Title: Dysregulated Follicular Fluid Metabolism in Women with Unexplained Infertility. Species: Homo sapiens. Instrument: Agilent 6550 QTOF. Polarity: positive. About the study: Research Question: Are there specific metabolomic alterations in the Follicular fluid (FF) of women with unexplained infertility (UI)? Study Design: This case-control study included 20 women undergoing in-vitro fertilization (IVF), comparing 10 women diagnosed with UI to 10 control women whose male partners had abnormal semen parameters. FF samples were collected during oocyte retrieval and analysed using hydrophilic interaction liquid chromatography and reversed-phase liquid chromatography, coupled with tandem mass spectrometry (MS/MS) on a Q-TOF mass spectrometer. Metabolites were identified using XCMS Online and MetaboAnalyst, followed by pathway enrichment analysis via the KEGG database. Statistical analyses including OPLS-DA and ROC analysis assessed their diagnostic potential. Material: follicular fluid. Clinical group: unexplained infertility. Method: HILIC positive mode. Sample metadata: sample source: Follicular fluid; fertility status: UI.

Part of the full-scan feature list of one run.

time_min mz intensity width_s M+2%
5.30 281.1504 2.6e3 18 -
5.30 680.4275 2.2e3 53 -
5.30 188.1849 2.2e3 18 -
5.37 469.3124 8.0e3 72 -
5.37 579.3575 7.7e3 40 -
5.37 422.2158 5.1e3 27 -
5.37 650.3869 5.0e3 31 -
5.37 214.2006 4.6e3 72 -
5.37 299.1932 3.3e3 18 -
5.37 383.2443 3.1e3 54 -
5.37 398.2252 2.7e3 43 -
5.37 333.1790 2.4e3 42 -
5.37 282.1880 2.0e3 26 -
5.45 271.2213 8.6e3 51 -
5.45 593.3742 7.0e3 59 -
5.45 491.2969 6.6e3 75 -
5.45 129.1372 5.9e3 43 -
5.45 489.2807 5.3e3 40 -
5.45 576.3072 5.1e3 18 -
5.45 370.2322 4.5e3 51 -
5.45 721.4164 3.7e3 39 -
5.45 617.3729 3.4e3 57 -
5.45 735.4368 3.4e3 39 -
5.45 681.4391 3.3e3 51 -
5.45 404.1227 2.9e3 61 -
5.45 733.4639 2.7e3 47 -
5.45 694.4343 2.4e3 26 -
5.45 420.1166 1.9e3 43 -
5.52 605.3754 8.5e3 48 -
5.52 662.3922 7.8e3 36 -
5.52 636.4146 7.2e3 47 -
5.52 622.3964 7.2e3 43 -
5.52 410.2746 7.1e3 55 -
5.52 634.3989 7.0e3 31 -
5.52 467.2963 6.9e3 72 -
5.52 540.3505 6.9e3 75 -
5.52 240.1775 6.7e3 44 -
5.52 619.3478 6.5e3 61 -
5.52 648.4145 6.0e3 58 -
5.52 676.4084 5.9e3 57 -
5.52 707.4510 5.8e3 44 -
5.52 451.3001 5.7e3 43 -
5.52 328.2787 5.7e3 43 -
5.52 441.2743 5.6e3 64 -
5.52 354.2538 5.5e3 51 -
5.52 510.3355 5.4e3 46 -
5.52 719.4507 5.3e3 43 -
5.52 603.3585 5.2e3 40 -
5.52 421.2072 5.1e3 46 -
5.52 664.4085 5.0e3 66 -
5.52 506.2774 4.9e3 26 -
5.52 532.3230 4.8e3 43 -
5.52 652.4119 4.2e3 72 -
5.52 597.4017 4.2e3 31 -
5.52 677.4303 4.2e3 22 -
5.52 257.2437 4.0e3 18 -
5.52 733.4232 4.0e3 47 -
5.52 506.3417 3.8e3 54 -
5.52 575.3616 3.7e3 43 -
5.52 650.4279 3.6e3 39 -
5.52 674.3965 3.6e3 57 -
5.52 747.4407 3.5e3 57 -
5.52 790.4851 3.5e3 54 -
5.52 762.4905 3.5e3 31 -
5.52 750.4907 3.4e3 51 -
5.52 620.4190 3.4e3 46 -
5.52 637.4102 3.3e3 62 -
5.52 619.3866 3.3e3 57 -
5.52 462.2309 3.3e3 72 -
5.52 482.3151 3.2e3 42 -
5.52 128.1167 3.2e3 46 -
5.52 459.3024 3.1e3 65 -
5.52 537.3515 3.0e3 36 -
5.52 313.2288 3.0e3 37 -
5.52 318.7118 2.9e3 20 -
5.52 568.3516 2.8e3 33 -
5.52 356.2356 2.8e3 54 -
5.52 476.3067 2.7e3 29 -
5.52 211.1518 2.7e3 65 -
5.52 717.4378 2.6e3 36 -
5.52 653.4282 2.6e3 26 -
5.52 390.7587 2.5e3 33 -
5.52 254.1942 2.5e3 46 -
5.52 418.2752 2.5e3 37 -
5.52 739.4771 2.4e3 44 -
5.52 782.5023 2.3e3 29 -
5.52 555.3496 2.3e3 42 -
5.52 403.2695 2.2e3 29 -
5.52 411.3126 2.1e3 36 -
5.60 147.1593 8.3e3 29 -
5.60 112.1109 7.7e3 43 -
5.60 405.2126 7.5e3 46 -
5.60 563.3615 7.5e3 40 -
5.60 565.3780 6.7e3 51 -
5.60 551.3598 6.6e3 33 -
5.60 581.3740 6.6e3 58 -
5.60 539.3598 6.5e3 36 -
5.60 705.4357 6.3e3 31 -
5.60 470.3427 6.1e3 33 -
5.60 437.2854 6.0e3 43 -
